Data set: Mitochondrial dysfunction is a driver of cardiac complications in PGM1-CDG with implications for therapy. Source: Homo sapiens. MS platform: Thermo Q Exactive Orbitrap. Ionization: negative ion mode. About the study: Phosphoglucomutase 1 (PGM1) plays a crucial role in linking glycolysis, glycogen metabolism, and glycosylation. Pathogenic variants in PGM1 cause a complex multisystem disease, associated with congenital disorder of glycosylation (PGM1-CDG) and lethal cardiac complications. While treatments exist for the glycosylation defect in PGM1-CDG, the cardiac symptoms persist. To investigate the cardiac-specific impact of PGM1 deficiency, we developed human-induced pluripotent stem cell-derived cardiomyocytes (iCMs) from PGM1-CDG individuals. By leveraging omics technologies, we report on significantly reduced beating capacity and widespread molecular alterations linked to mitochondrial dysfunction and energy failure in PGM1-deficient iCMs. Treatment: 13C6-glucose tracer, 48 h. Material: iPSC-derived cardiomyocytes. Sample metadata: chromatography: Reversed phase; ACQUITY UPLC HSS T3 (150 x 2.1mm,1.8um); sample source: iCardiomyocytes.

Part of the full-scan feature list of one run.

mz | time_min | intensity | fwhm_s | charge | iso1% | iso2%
158.939 | 1.73 | 2.1e6 | 42 | - | - | -
114.934 | 1.73 | 8.2e5 | 14 | - | - | -
159.939 | 1.73 | 5.6e5 | 12 | - | - | -
133.924 | 1.73 | 5.1e5 | 6 | - | - | -
130.051 | 1.74 | 1.5e7 | 3 | - | - | -
116.921 | 1.74 | 3.6e6 | 7 | 1 | 7 | -
131.944 | 1.74 | 1.6e6 | 6 | 1 | 8 | -
302.155 | 1.74 | 1.6e6 | 8 | 1 | 6 | -
117.919 | 1.74 | 8.4e5 | 7 | - | - | -
128.950 | 1.74 | 7.5e5 | 6 | - | - | -
243.062 | 1.74 | 5.0e5 | 6 | - | - | -
100.934 | 1.75 | 7.2e6 | 6 | - | - | -
132.923 | 1.75 | 4.1e6 | 4 | - | - | -
99.926 | 1.75 | 2.6e6 | 6 | - | - | -
101.934 | 1.75 | 8.8e5 | 6 | - | - | -
130.944 | 1.76 | 1.4e7 | 5 | - | - | -
119.035 | 1.76 | 4.3e6 | 6 | - | - | -
158.119 | 1.76 | 2.8e6 | 15 | - | - | -
174.934 | 1.76 | 5.3e5 | 15 | - | - | -
334.127 | 1.77 | 7.7e5 | 7 | - | - | -
141.017 | 1.78 | 1.2e7 | 3 | - | - | -
99.009 | 1.78 | 5.2e5 | 49 | - | - | -
122.025 | 1.79 | 2.2e6 | 84 | - | - | -
151.026 | 1.79 | 7.1e5 | 6 | - | - | -
121.030 | 1.80 | 3.0e6 | 64 | - | - | -
160.936 | 1.80 | 1.5e6 | 12 | - | - | -
198.075 | 1.80 | 8.6e5 | 13 | 1 | 7 | -
134.047 | 1.80 | 5.7e5 | 15 | - | - | -
141.017 | 1.81 | 1.4e7 | 5 | 1 | 4 | -
119.035 | 1.86 | 4.8e6 | 5 | - | - | -
142.020 | 1.86 | 6.6e5 | 35 | - | - | -
156.991 | 1.87 | 1.4e6 | 39 | 1 | 5 | 7
116.072 | 1.89 | 1.2e7 | 7 | - | - | -
116.929 | 1.89 | 7.2e6 | 8 | - | - | -
293.031 | 1.89 | 8.9e5 | 11 | - | - | -
141.017 | 1.90 | 1.4e7 | 4 | - | - | -
180.067 | 1.93 | 5.3e6 | 7 | - | - | -
208.950 | 1.97 | 1.6e6 | 68 | - | - | -
232.975 | 1.98 | 8.9e5 | 62 | - | - | -
411.935 | 2.01 | 6.8e5 | 40 | 1 | 8 | 40
370.922 | 2.03 | 4.9e5 | 44 | - | - | -
119.035 | 2.04 | 4.4e6 | 10 | - | - | -
291.988 | 2.05 | 1.1e6 | 60 | - | - | -
119.035 | 2.07 | 4.1e6 | 7 | - | - | -
116.929 | 2.13 | 6.3e6 | 8 | - | - | -
180.067 | 2.13 | 5.0e6 | 13 | - | - | -
140.012 | 2.13 | 3.0e6 | 37 | - | - | -
249.978 | 2.13 | 1.9e6 | 64 | - | - | -
207.968 | 2.13 | 5.9e5 | 61 | - | - | -
116.929 | 2.20 | 6.8e6 | 4 | - | - | -
119.035 | 2.20 | 4.0e6 | 8 | - | - | -
325.003 | 2.23 | 6.3e5 | 29 | - | - | -
141.017 | 2.24 | 1.1e7 | 4 | - | - | -
155.002 | 2.24 | 2.2e6 | 44 | - | - | -
230.047 | 2.24 | 4.9e5 | 32 | - | - | -
116.929 | 2.25 | 7.0e6 | 2 | - | - | -
148.044 | 2.25 | 5.5e6 | 38 | 1 | 6 | -
115.921 | 2.25 | 3.2e6 | 34 | - | - | -
168.067 | 2.25 | 5.3e5 | 99 | - | - | -
130.087 | 2.26 | 4.6e6 | 4 | - | - | -
130.087 | 2.29 | 1.1e7 | 4 | - | - | -
130.087 | 2.34 | 1.2e7 | 2 | - | - | -
119.035 | 2.35 | 3.7e6 | 8 | - | - | -
116.929 | 2.37 | 6.7e6 | 4 | - | - | -
141.017 | 2.47 | 9.8e6 | 6 | 1 | 5 | -
141.017 | 2.52 | 1.0e7 | 8 | - | - | -
115.921 | 2.52 | 2.9e6 | 16 | - | - | -
155.002 | 2.52 | 2.3e6 | 28 | 1 | 2 | -
119.035 | 2.54 | 4.7e6 | 8 | - | - | -
116.929 | 2.56 | 6.4e6 | 4 | - | - | -
180.067 | 2.57 | 6.9e6 | 26 | - | - | -
116.929 | 2.58 | 6.8e6 | 2 | - | - | -
116.929 | 2.61 | 6.8e6 | 4 | - | - | -
141.017 | 2.63 | 9.2e6 | 5 | - | - | -
293.031 | 2.67 | 6.3e5 | 38 | - | - | -
180.067 | 2.68 | 8.2e6 | 9 | 1 | 1 | 1
306.049 | 2.68 | 1.5e6 | 40 | - | - | -
378.120 | 2.68 | 7.3e5 | 23 | - | - | -
119.035 | 2.69 | 4.0e6 | 6 | - | - | -
131.091 | 2.77 | 3.5e6 | 34 | 1 | 7 | -
307.047 | 2.77 | 2.9e6 | 42 | - | - | -
121.030 | 2.77 | 2.3e6 | 17 | - | - | -
212.090 | 2.77 | 2.2e6 | 36 | 1 | 9 | -
116.929 | 2.78 | 7.3e6 | 11 | - | - | -
119.035 | 2.78 | 4.6e6 | 16 | - | - | -
308.044 | 2.80 | 5.7e5 | 39 | - | - | -
121.030 | 2.82 | 2.3e6 | 10 | - | - | -
115.921 | 2.85 | 2.6e6 | 12 | - | - | -
140.012 | 2.85 | 2.2e6 | 10 | - | - | -
180.067 | 2.86 | 9.0e6 | 15 | 1 | 9 | -
119.035 | 2.98 | 3.2e6 | 4 | - | - | -
115.921 | 3.01 | 2.6e6 | 4 | - | - | -
121.030 | 3.10 | 2.4e6 | 25 | - | - | -
155.002 | 3.10 | 2.3e6 | 12 | - | - | -
141.017 | 3.11 | 1.1e7 | 12 | - | - | -
115.921 | 3.11 | 3.4e6 | 8 | - | - | -
156.013 | 3.11 | 2.3e6 | 66 | - | - | -
122.025 | 3.11 | 1.5e6 | 12 | - | - | -
116.929 | 3.18 | 7.8e6 | 4 | - | - | -
119.035 | 3.21 | 3.8e6 | 11 | - | - | -
141.017 | 3.23 | 9.5e6 | 2 | - | - | -
140.012 | 3.31 | 2.8e6 | 25 | - | - | -
114.056 | 3.33 | 1.6e6 | 24 | - | - | -
116.929 | 3.36 | 8.0e6 | 2 | - | - | -
155.002 | 3.43 | 2.3e6 | 8 | - | - | -
140.012 | 3.44 | 3.5e6 | 5 | - | - | -
116.929 | 3.46 | 8.7e6 | 6 | - | - | -
156.013 | 3.46 | 2.1e6 | 9 | - | - | -
121.030 | 3.47 | 1.9e6 | 8 | - | - | -
140.012 | 3.52 | 4.0e6 | 4 | - | - | -
141.017 | 3.53 | 9.7e6 | 2 | - | - | -
119.035 | 3.53 | 4.0e6 | 14 | - | - | -
116.929 | 3.58 | 9.7e6 | 9 | - | - | -
122.025 | 3.58 | 1.5e6 | 25 | - | - | -
141.017 | 3.59 | 1.0e7 | 4 | 1 | 4 | -
115.921 | 3.59 | 3.1e6 | 26 | 1 | 2 | -
155.002 | 3.59 | 2.4e6 | 9 | - | - | -
119.035 | 3.63 | 4.5e6 | 4 | - | - | -
140.012 | 3.63 | 3.6e6 | 9 | - | - | -
141.017 | 3.65 | 1.1e7 | 11 | - | - | -
116.929 | 3.65 | 9.2e6 | 2 | - | - | -
119.035 | 3.66 | 3.7e6 | 5 | - | - | -
116.929 | 3.67 | 9.4e6 | 8 | - | - | -
116.929 | 3.69 | 8.0e6 | 2 | - | - | -
155.002 | 3.76 | 2.3e6 | 8 | - | - | -
116.929 | 3.81 | 8.9e6 | 3 | - | - | -
242.080 | 3.83 | 4.2e6 | 71 | - | - | -
115.921 | 3.83 | 3.1e6 | 13 | - | - | -
156.013 | 3.83 | 2.5e6 | 30 | - | - | -
140.012 | 3.83 | 2.2e6 | 21 | - | - | -
168.043 | 3.83 | 1.7e6 | 66 | - | - | -
141.017 | 3.89 | 1.1e7 | 3 | - | - | -
141.017 | 3.92 | 1.2e7 | 9 | - | - | -
116.929 | 3.92 | 9.9e6 | 10 | - | - | -
155.002 | 3.93 | 2.6e6 | 13 | - | - | -
121.030 | 3.93 | 2.0e6 | 114 | - | - | -
122.025 | 3.95 | 1.7e6 | 98 | - | - | -
116.929 | 4.01 | 7.9e6 | 3 | - | - | -
115.921 | 4.03 | 2.8e6 | 4 | - | - | -
156.013 | 4.03 | 2.6e6 | 19 | - | - | -
116.929 | 4.07 | 9.3e6 | 2 | - | - | -
141.017 | 4.21 | 1.1e7 | 4 | - | - | -
116.929 | 4.22 | 9.4e6 | 17 | - | - | -
141.017 | 4.35 | 1.2e7 | 3 | - | - | -
119.035 | 4.38 | 4.4e6 | 16 | - | - | -
141.017 | 4.43 | 1.2e7 | 11 | 1 | 5 | -
156.013 | 4.43 | 2.6e6 | 65 | - | - | -
119.035 | 4.60 | 4.6e6 | 15 | - | - | -
141.017 | 4.66 | 1.2e7 | 5 | - | - | -
141.017 | 4.70 | 1.2e7 | 3 | 1 | 4 | -
119.035 | 4.76 | 4.5e6 | 12 | - | - | -
115.921 | 4.77 | 3.2e6 | 54 | - | - | -
155.002 | 4.78 | 3.2e6 | 49 | - | - | -
116.929 | 4.79 | 9.6e6 | 4 | - | - | -
116.929 | 4.82 | 1.0e7 | 3 | - | - | -
116.929 | 4.91 | 1.1e7 | 6 | - | - | -
142.020 | 4.91 | 6.0e5 | 15 | - | - | -
141.017 | 4.94 | 1.3e7 | 14 | - | - | -
116.929 | 4.95 | 9.9e6 | 3 | - | - | -
141.017 | 4.98 | 1.3e7 | 2 | - | - | -
115.921 | 5.10 | 2.9e6 | 27 | - | - | -
119.035 | 5.10 | 4.2e6 | 9 | - | - | -
148.053 | 5.14 | 1.9e6 | 8 | - | - | -
119.035 | 5.21 | 4.0e6 | 2 | - | - | -
116.929 | 5.22 | 1.2e7 | 4 | - | - | -
114.056 | 5.22 | 2.2e6 | 122 | - | - | -
119.035 | 5.24 | 3.8e6 | 3 | - | - | -
116.929 | 5.25 | 1.2e7 | 5 | - | - | -
146.046 | 5.26 | 6.2e6 | 13 | - | - | -
141.017 | 5.29 | 1.3e7 | 4 | - | - | -
116.929 | 5.29 | 1.2e7 | 2 | - | - | -
119.035 | 5.32 | 4.3e6 | 5 | - | - | -
155.002 | 5.37 | 3.3e6 | 36 | - | - | -
146.046 | 5.38 | 7.9e6 | 7 | - | - | -
156.103 | 5.38 | 3.9e6 | 247 | - | - | -
148.053 | 5.38 | 3.2e6 | 15 | - | - | -
132.013 | 5.38 | 5.4e5 | 11 | - | - | -
119.035 | 5.39 | 4.9e6 | 4 | - | - | -
116.929 | 5.41 | 1.2e7 | 9 | - | - | -
115.921 | 5.42 | 2.5e6 | 5 | - | - | -
119.035 | 5.46 | 4.6e6 | 6 | - | - | -
146.046 | 5.49 | 9.5e6 | 6 | - | - | -
141.017 | 5.50 | 1.2e7 | 4 | - | - | -
116.929 | 5.50 | 1.2e7 | 2 | - | - | -
116.929 | 5.55 | 1.3e7 | 4 | - | - | -
146.046 | 5.55 | 1.0e7 | 6 | - | - | -
221.958 | 5.55 | 2.3e6 | 268 | 1 | 6 | -
119.035 | 5.59 | 5.3e6 | 8 | - | - | -
164.072 | 5.62 | 5.0e6 | 42 | - | - | -
177.968 | 5.63 | 1.3e6 | 142 | - | - | -
222.956 | 5.63 | 5.5e5 | 116 | - | - | -
155.002 | 5.70 | 3.5e6 | 20 | - | - | -
220.960 | 5.70 | 1.5e6 | 122 | - | - | -
174.955 | 5.70 | 7.5e5 | 116 | - | - | -
116.929 | 5.74 | 1.3e7 | 2 | - | - | -
164.072 | 5.76 | 7.8e6 | 8 | - | - | -
119.035 | 5.78 | 5.6e6 | 5 | - | - | -
116.929 | 5.82 | 1.4e7 | 6 | - | - | -
146.046 | 5.83 | 1.5e7 | 16 | - | - | -
148.053 | 5.83 | 6.3e6 | 26 | - | - | -
119.035 | 5.83 | 4.4e6 | 5 | - | - | -
158.119 | 5.83 | 3.7e6 | 8 | 1 | 8 | -
341.031 | 5.85 | 2.0e6 | 8 | 1 | 14 | -
253.987 | 5.85 | 5.9e5 | 8 | 1 | 13 | -
246.075 | 5.87 | 1.6e6 | 6 | 1 | 13 | -
340.033 | 5.87 | 1.1e6 | 6 | 1 | 14 | 38
147.045 | 5.87 | 5.0e5 | 5 | - | - | -
116.929 | 5.93 | 1.4e7 | 2 | - | - | -
141.017 | 5.94 | 1.4e7 | 35 | - | - | -
155.002 | 5.94 | 3.7e6 | 2 | - | - | -
148.053 | 5.95 | 8.4e6 | 8 | - | - | -
116.929 | 5.96 | 1.5e7 | 4 | - | - | -
116.929 | 6.03 | 1.6e7 | 8 | - | - | -
115.921 | 6.04 | 3.0e6 | 32 | - | - | -
119.035 | 6.05 | 5.3e6 | 12 | - | - | -
148.053 | 6.06 | 9.8e6 | 5 | - | - | -
189.052 | 6.07 | 1.1e6 | 11 | 1 | 9 | -
116.929 | 6.09 | 1.5e7 | 4 | - | - | -
302.963 | 6.09 | 7.3e5 | 67 | - | - | -
160.062 | 6.10 | 1.3e6 | 9 | - | - | -
303.961 | 6.10 | 1.0e6 | 107 | - | - | -
155.002 | 6.15 | 3.9e6 | 12 | 1 | 2 | -
141.017 | 6.17 | 1.5e7 | 18 | - | - | -
127.001 | 6.17 | 2.3e6 | 137 | - | - | -
94.981 | 6.17 | 6.0e5 | 172 | - | - | -
116.929 | 6.18 | 1.6e7 | 22 | - | - | -
148.053 | 6.18 | 1.1e7 | 4 | - | - | -
317.976 | 6.18 | 2.7e6 | 67 | - | - | -
208.950 | 6.18 | 2.5e6 | 112 | - | - | -
271.940 | 6.18 | 2.0e6 | 64 | - | - | -
217.003 | 6.18 | 1.9e6 | 278 | - | - | -
300.127 | 6.18 | 9.4e5 | 66 | - | - | -
318.974 | 6.18 | 8.6e5 | 64 | - | - | -
223.020 | 6.18 | 7.4e5 | 120 | - | - | -
201.026 | 6.18 | 6.5e5 | 207 | - | - | -
99.009 | 6.18 | 6.1e5 | 110 | - | - | -
316.978 | 6.22 | 2.2e6 | 65 | - | - | -
148.053 | 6.23 | 1.1e7 | 2 | - | - | -
149.056 | 6.24 | 3.6e6 | 26 | - | - | -
213.908 | 6.25 | 8.6e5 | 58 | - | - | -
212.910 | 6.28 | 4.9e5 | 56 | - | - | -
128.035 | 6.32 | 4.3e6 | 21 | - | - | -
151.063 | 6.33 | 3.0e6 | 7 | - | - | -
115.921 | 6.33 | 2.9e6 | 9 | 1 | 4 | -
150.059 | 6.36 | 1.1e7 | 4 | - | - | -
130.042 | 6.36 | 2.4e6 | 5 | - | - | -
149.056 | 6.37 | 1.2e7 | 5 | - | - | -
151.063 | 6.37 | 6.0e6 | 3 | - | - | -
119.035 | 6.37 | 4.4e6 | 3 | - | - | -
128.035 | 6.38 | 7.8e6 | 4 | - | - | -
150.059 | 6.40 | 1.7e7 | 4 | - | - | -
151.063 | 6.40 | 6.5e6 | 2 | 1 | 3 | -
128.036 | 6.44 | 1.0e7 | 3 | - | - | -
247.978 | 6.44 | 1.1e6 | 5 | - | - | -
318.090 | 6.44 | 6.3e5 | 18 | - | - | -
119.035 | 6.45 | 5.5e6 | 6 | - | - | -
293.099 | 6.45 | 7.5e5 | 14 | 1 | 24 | -
133.052 | 6.45 | 6.2e5 | 14 | - | - | -
103.059 | 6.46 | 2.6e6 | 21 | - | - | -
201.981 | 6.46 | 6.9e5 | 13 | - | - | -
105.066 | 6.46 | 5.1e5 | 19 | - | - | -
128.035 | 6.47 | 1.2e7 | 13 | 1 | 11 | -
151.063 | 6.47 | 9.5e6 | 13 | - | - | -
102.056 | 6.47 | 8.1e6 | 3 | - | - | -
130.042 | 6.47 | 4.8e6 | 5 | - | - | -
245.971 | 6.47 | 2.9e6 | 13 | 1 | 10 | -
131.045 | 6.47 | 1.3e6 | 16 | - | - | -
132.049 | 6.47 | 1.3e6 | 17 | - | - | -
191.020 | 6.47 | 5.5e5 | 17 | - | - | -
215.960 | 6.47 | 5.0e5 | 12 | 1 | 16 | -
352.022 | 6.48 | 9.8e5 | 19 | - | - | -
319.094 | 6.48 | 9.3e5 | 19 | - | - | -
104.063 | 6.48 | 8.0e5 | 20 | - | - | -
185.977 | 6.48 | 5.5e5 | 12 | - | - | -
320.097 | 6.48 | 5.4e5 | 17 | - | - | -
315.080 | 6.49 | 2.2e6 | 19 | 1 | 22 | -
183.971 | 6.49 | 1.4e6 | 13 | 1 | 13 | -
247.978 | 6.49 | 1.1e6 | 8 | 1 | 28 | 29
351.024 | 6.49 | 5.3e5 | 18 | - | - | -
317.087 | 6.50 | 1.8e6 | 19 | - | - | -
194.906 | 6.50 | 8.2e5 | 50 | - | - | -
119.035 | 6.51 | 5.1e6 | 5 | - | - | -
354.029 | 6.51 | 4.8e5 | 19 | - | - | -
102.056 | 6.52 | 8.0e6 | 12 | - | - | -
350.016 | 6.52 | 1.1e6 | 19 | 1 | 23 | -
349.018 | 6.52 | 6.6e5 | 19 | - | - | -
295.105 | 6.52 | 5.9e5 | 14 | - | - | -
244.023 | 6.52 | 5.2e5 | 23 | - | - | -
130.042 | 6.53 | 4.1e6 | 3 | - | - | -
101.024 | 6.53 | 2.6e6 | 55 | - | - | -
103.031 | 6.53 | 6.2e5 | 19 | - | - | -
150.059 | 6.55 | 1.4e7 | 10 | - | - | -
141.017 | 6.57 | 9.5e6 | 11 | - | - | -
98.025 | 6.57 | 1.2e6 | 26 | - | - | -
228.049 | 6.59 | 1.8e6 | 38 | - | - | -
117.019 | 6.62 | 1.0e6 | 36 | - | - | -
261.986 | 6.63 | 2.1e6 | 34 | - | - | -
134.037 | 6.63 | 1.5e6 | 8 | - | - | -
170.035 | 6.63 | 8.8e5 | 40 | - | - | -
262.984 | 6.64 | 2.4e6 | 50 | 1 | 13 | 5
168.028 | 6.64 | 2.3e6 | 38 | 1 | 13 | -
264.991 | 6.64 | 9.1e5 | 51 | - | - | -
263.982 | 6.64 | 8.3e5 | 36 | 1 | 14 | -
263.993 | 6.64 | 8.2e5 | 38 | - | - | -
266.004 | 6.64 | 5.1e5 | 18 | - | - | -
119.035 | 6.65 | 5.0e6 | 10 | - | - | -
132.030 | 6.66 | 8.3e6 | 8 | - | - | -
146.049 | 6.66 | 5.2e5 | 7 | - | - | -
116.929 | 6.67 | 1.6e7 | 9 | - | - | -
230.056 | 6.68 | 7.2e5 | 38 | - | - | -
116.929 | 6.72 | 1.7e7 | 2 | - | - | -
141.017 | 6.72 | 1.5e7 | 12 | - | - | -
132.030 | 6.72 | 1.4e7 | 2 | - | - | -
155.002 | 6.75 | 4.4e6 | 13 | - | - | -
114.056 | 6.75 | 2.4e6 | 104 | - | - | -
148.053 | 6.80 | 1.7e7 | 11 | - | - | -
141.017 | 6.82 | 1.7e7 | 6 | - | - | -
155.002 | 6.82 | 5.3e6 | 4 | - | - | -
119.035 | 6.84 | 5.5e6 | 12 | - | - | -
155.002 | 6.85 | 5.4e6 | 4 | - | - | -
132.067 | 6.85 | 5.1e5 | 166 | - | - | -
249.978 | 6.91 | 4.9e5 | 83 | - | - | -
146.046 | 6.94 | 1.0e7 | 3 | - | - | -
135.040 | 6.96 | 4.2e6 | 23 | - | - | -
247.971 | 6.96 | 1.1e6 | 23 | 1 | 12 | 40
221.945 | 6.96 | 4.9e5 | 22 | - | - | -
248.969 | 6.97 | 1.6e6 | 23 | 1 | 12 | 21
136.044 | 6.97 | 1.3e6 | 21 | - | - | -
214.033 | 7.00 | 1.7e6 | 25 | 1 | 12 | 23
88.041 | 7.00 | 9.4e5 | 23 | - | - | -
236.015 | 7.00 | 6.6e5 | 22 | - | - | -
117.929 | 7.01 | 2.5e6 | 38 | - | - | -
122.025 | 7.02 | 2.8e6 | 104 | - | - | -
115.921 | 7.05 | 4.2e6 | 48 | - | - | -
119.035 | 7.06 | 5.9e6 | 8 | - | - | -
148.053 | 7.07 | 2.8e6 | 8 | - | - | -
127.001 | 7.12 | 3.4e6 | 28 | - | - | -
280.176 | 7.16 | 7.2e5 | 167 | - | - | -
222.956 | 7.18 | 5.1e5 | 88 | - | - | -
220.960 | 7.21 | 1.4e6 | 91 | - | - | -
98.061 | 7.34 | 5.1e5 | 171 | - | - | -
353.943 | 7.35 | 6.3e5 | 77 | - | - | -
316.121 | 7.37 | 5.3e5 | 103 | - | - | -
114.056 | 7.39 | 2.2e6 | 93 | - | - | -
174.955 | 7.39 | 7.8e5 | 92 | - | - | -
302.963 | 7.40 | 1.0e6 | 87 | - | - | -
236.971 | 7.47 | 1.3e7 | 63 | - | - | -
221.958 | 7.48 | 2.2e6 | 92 | - | - | -
303.961 | 7.48 | 1.7e6 | 83 | - | - | -
177.968 | 7.48 | 1.4e6 | 89 | - | - | -
271.940 | 7.49 | 4.1e6 | 86 | - | - | -
184.896 | 7.49 | 6.2e5 | 81 | - | - | -
115.921 | 7.53 | 5.7e6 | 25 | - | - | -
158.119 | 7.54 | 4.6e6 | 48 | - | - | -
202.988 | 7.56 | 5.1e5 | 80 | - | - | -
262.166 | 7.57 | 1.6e6 | 160 | 1 | 17 | -
354.176 | 7.57 | 5.1e5 | 160 | - | - | -
115.921 | 7.58 | 5.8e6 | 5 | - | - | -
140.108 | 7.58 | 2.2e6 | 195 | - | - | -
322.186 | 7.75 | 2.3e6 | 182 | 1 | 18 | -
119.035 | 7.76 | 7.4e6 | 77 | - | - | -
85.030 | 7.78 | 5.8e5 | 231 | - | - | -
96.970 | 7.78 | 9.0e6 | 52 | - | - | -
176.093 | 7.78 | 5.3e5 | 317 | - | - | -
127.001 | 7.79 | 4.4e6 | 67 | - | - | -
209.004 | 7.79 | 5.2e5 | 73 | - | - | -
273.038 | 7.80 | 4.3e6 | 36 | 1 | 8 | -
237.971 | 7.80 | 6.1e5 | 102 | - | - | -
213.908 | 7.81 | 2.2e6 | 79 | - | - | -
147.020 | 7.81 | 1.1e6 | 144 | - | - | -
154.087 | 7.81 | 8.4e5 | 163 | - | - | -
214.906 | 7.85 | 4.7e5 | 84 | - | - | -
306.192 | 7.87 | 5.6e5 | 179 | - | - | -
72.993 | 7.87 | 4.8e5 | 111 | - | - | -
236.976 | 7.89 | 1.5e6 | 97 | - | - | -
279.058 | 7.89 | 9.2e5 | 37 | - | - | -
171.028 | 7.89 | 6.0e5 | 53 | - | - | -
207.952 | 7.90 | 8.7e5 | 97 | - | - | -
94.981 | 7.92 | 2.0e6 | 81 | - | - | -
96.970 | 7.94 | 9.5e6 | 12 | - | - | -
270.942 | 7.94 | 8.7e5 | 89 | - | - | -
155.002 | 7.95 | 1.1e7 | 62 | - | - | -
425.080 | 7.96 | 5.5e5 | 23 | 1 | 19 | -
174.114 | 7.99 | 1.1e6 | 104 | - | - | -
221.955 | 8.00 | 4.8e5 | 101 | - | - | -
237.871 | 8.03 | 6.0e5 | 64 | - | - | -
159.122 | 8.04 | 5.7e5 | 62 | - | - | -
300.127 | 8.05 | 2.4e6 | 87 | - | - | -
238.969 | 8.06 | 2.0e6 | 104 | - | - | -
99.926 | 8.06 | 1.5e6 | 126 | - | - | -
236.971 | 8.07 | 1.4e7 | 45 | - | - | -
158.119 | 8.07 | 6.6e6 | 44 | - | - | -
316.978 | 8.07 | 5.0e6 | 80 | - | - | -
318.974 | 8.07 | 2.0e6 | 78 | - | - | -
145.062 | 8.07 | 1.5e6 | 78 | - | - | -
212.910 | 8.07 | 1.2e6 | 82 | - | - | -
399.980 | 8.07 | 1.2e6 | 67 | - | - | -
398.982 | 8.07 | 1.0e6 | 72 | - | - | -
240.871 | 8.07 | 9.4e5 | 61 | - | - | -
295.911 | 8.07 | 7.4e5 | 65 | - | - | -
